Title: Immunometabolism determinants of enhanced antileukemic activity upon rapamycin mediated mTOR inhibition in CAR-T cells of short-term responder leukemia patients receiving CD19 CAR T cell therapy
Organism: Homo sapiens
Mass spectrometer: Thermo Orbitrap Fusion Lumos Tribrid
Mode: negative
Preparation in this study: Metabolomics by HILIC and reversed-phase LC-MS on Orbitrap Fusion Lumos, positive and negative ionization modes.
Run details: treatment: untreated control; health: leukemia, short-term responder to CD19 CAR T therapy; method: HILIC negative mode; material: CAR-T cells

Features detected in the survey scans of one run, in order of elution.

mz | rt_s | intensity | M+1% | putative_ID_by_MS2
237.0914 | 3 | 1.8e6 | 8 |
92.9281 | 3 | 1.6e6 | - |
119.9470 | 3 | 1.5e6 | - |
94.9251 | 3 | 1.1e6 | - |
116.9725 | 3 | 1.1e6 | - |
87.0452 | 3 | 1.1e6 | - |
417.3222 | 3 | 1.0e6 | 24 |
263.9498 | 3 | 6.4e5 | - |
141.0169 | 4 | 1.4e7 | 4 |
255.2329 | 4 | 1.1e7 | 16 |
146.9660 | 4 | 2.5e6 | - |
101.0608 | 4 | 1.7e6 | 5 | C5H9O2-
365.2673 | 4 | 1.0e6 | 20 |
73.0295 | 4 | 8.6e5 | - |
337.2362 | 4 | 8.3e5 | 19 |
121.0444 | 4 | 6.9e5 | - |
227.2017 | 4 | 6.7e5 | 13 |
283.2642 | 4 | 1.5e7 | 21 |
96.9697 | 4 | 2.7e6 | - |
117.9287 | 4 | 1.7e6 | - |
155.0018 | 4 | 1.7e6 | - |
78.9591 | 4 | 1.2e6 | - |
158.9391 | 5 | 7.2e6 | - |
117.9287 | 6 | 1.7e6 | - |
217.0030 | 6 | 1.2e6 | - |
112.9857 | 8 | 9.1e6 | - |
134.8947 | 8 | 6.8e5 | - |
155.0018 | 9 | 1.7e6 | - |
117.9287 | 11 | 1.5e6 | - |
155.0018 | 20 | 1.9e6 | - |
112.9857 | 22 | 1.1e7 | - | C2F3O2-
117.9287 | 25 | 1.4e6 | - |
155.0018 | 26 | 1.9e6 | - |
158.9391 | 27 | 8.2e6 | - |
159.9392 | 28 | 9.9e5 | - |
85.0044 | 28 | 8.9e5 | - | C2HN2O2-
155.0018 | 29 | 2.0e6 | - |
117.9287 | 31 | 1.4e6 | - |
155.0018 | 38 | 1.9e6 | - |
117.9287 | 38 | 1.4e6 | - |
158.9391 | 39 | 9.7e6 | - |
116.9286 | 39 | 1.2e7 | - |
159.9392 | 40 | 1.2e6 | - |
155.0018 | 42 | 1.9e6 | - |
117.9287 | 43 | 1.4e6 | - |
158.9391 | 45 | 1.0e7 | - |
298.9429 | 46 | 2.6e6 | 4 |
155.0018 | 47 | 2.0e6 | - |
155.0018 | 51 | 1.9e6 | - |
158.9391 | 53 | 1.1e7 | - |
159.9392 | 53 | 1.4e6 | - |
421.2268 | 54 | 9.1e5 | 23 |
158.9391 | 55 | 1.1e7 | - |
159.9392 | 55 | 1.3e6 | - |
187.0071 | 55 | 9.0e5 | 7 |
473.2824 | 56 | 5.2e6 | 28 | C28H42O4P-
279.1635 | 56 | 8.7e5 | 14 | C13H27O4S-
265.1478 | 57 | 8.3e6 | 12 |
309.1731 | 57 | 1.5e6 | - |
465.3043 | 57 | 4.1e6 | 28 |
459.2308 | 58 | 1.7e6 | 28 |
353.2003 | 58 | 7.2e5 | 20 |
166.0404 | 59 | 9.1e5 | - |
93.0014 | 59 | 8.0e5 | - |
165.0409 | 60 | 8.4e6 | 4 |
149.0096 | 60 | 2.0e6 | 3 |
73.0295 | 60 | 7.9e5 | - |
695.3116 | 60 | 3.0e7 | 39 |
119.0170 | 60 | 1.2e6 | - |
89.0244 | 60 | 9.3e5 | - | C3H5O3-
77.2575 | 60 | 8.1e5 | - |
179.0382 | 60 | 6.5e5 | - | C6H11O4S-
287.9942 | 61 | 3.7e7 | - |
678.2972 | 61 | 2.0e6 | 40 |
285.9999 | 61 | 2.0e6 | - |
85.0044 | 61 | 1.5e6 | - | C2HN2O2-
102.0098 | 61 | 1.0e6 | - |
250.1449 | 61 | 6.8e5 | 15 |
233.1547 | 62 | 1.0e6 | 14 |
304.0651 | 62 | 6.7e5 | - |
325.1842 | 63 | 9.5e7 | 20 |
339.1998 | 63 | 3.2e7 | 21 |
313.0785 | 63 | 7.7e6 | 20 |
91.0221 | 63 | 2.3e6 | 4 |
373.0451 | 63 | 1.4e6 | 30 |
671.2684 | 63 | 1.1e6 | 27 |
741.3544 | 63 | 7.7e5 | 52 |
583.1871 | 63 | 6.7e5 | 26 |
311.1687 | 63 | 1.1e8 | 19 | C17H27O3S-
706.6359 | 63 | 1.3e6 | 46 |
119.0349 | 63 | 1.3e6 | 5 |
183.0119 | 63 | 1.2e6 | - |
297.1530 | 64 | 3.3e7 | 18 | C16H25O3S-
242.1762 | 64 | 1.7e6 | 12 |
653.3021 | 64 | 1.4e6 | - |
535.1868 | 64 | 7.7e5 | 23 |
501.4161 | 64 | 7.6e5 | - |
371.0658 | 64 | 7.2e5 | 30 |
239.0597 | 64 | 4.1e7 | - | C8H15O6S-
223.0284 | 64 | 2.8e7 | 1 |
